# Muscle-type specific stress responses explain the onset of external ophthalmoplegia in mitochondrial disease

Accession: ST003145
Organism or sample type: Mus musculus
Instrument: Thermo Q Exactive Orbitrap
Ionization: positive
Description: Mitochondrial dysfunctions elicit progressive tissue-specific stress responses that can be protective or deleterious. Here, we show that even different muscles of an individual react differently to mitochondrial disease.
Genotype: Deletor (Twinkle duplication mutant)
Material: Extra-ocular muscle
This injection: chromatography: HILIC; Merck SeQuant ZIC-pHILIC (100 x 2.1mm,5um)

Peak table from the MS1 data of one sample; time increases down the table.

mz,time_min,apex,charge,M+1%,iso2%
75.044,6.40,1.3e5,-,-,-
310.132,6.40,9.1e4,-,-,-
192.105,6.40,8.0e4,-,-,-
237.087,6.42,4.9e5,-,-,-
329.005,6.42,4.9e5,-,-,-
420.222,6.42,2.9e5,-,-,-
333.174,6.42,2.2e5,-,-,-
372.186,6.42,1.8e5,-,-,-
371.315,6.42,1.8e5,-,-,-
342.238,6.42,1.4e5,-,-,-
283.140,6.42,1.1e5,-,-,-
202.144,6.42,1.0e5,-,-,-
122.096,6.42,9.7e4,-,-,-
165.091,6.42,8.9e4,-,-,-
198.089,6.42,8.7e4,-,-,-
188.092,6.42,7.9e4,-,-,-
281.140,6.44,1.5e6,-,-,-
205.047,6.44,3.6e5,-,-,-
254.140,6.44,2.7e5,-,-,-
166.098,6.44,2.6e5,-,-,-
172.206,6.44,2.5e5,-,-,-
70.065,6.44,1.6e5,-,-,-
136.076,6.44,1.3e5,-,-,-
339.141,6.44,1.1e5,-,-,-
303.071,6.44,1.1e5,-,-,-
476.229,6.44,1.1e5,-,-,-
216.196,6.44,8.5e4,-,-,-
238.165,6.44,7.8e4,-,-,-
218.211,6.46,1.4e6,-,-,-
250.051,6.46,4.8e5,-,-,-
331.165,6.46,2.8e5,-,-,-
120.076,6.46,2.8e5,-,-,-
120.077,6.46,2.5e5,-,-,-
479.191,6.46,2.4e5,-,-,-
104.058,6.46,1.2e5,-,-,-
299.258,6.46,9.2e4,-,-,-
165.858,6.46,8.3e4,-,-,-
189.073,6.48,9.8e5,-,-,-
164.037,6.48,2.5e5,-,-,-
77.038,6.48,2.3e5,-,-,-
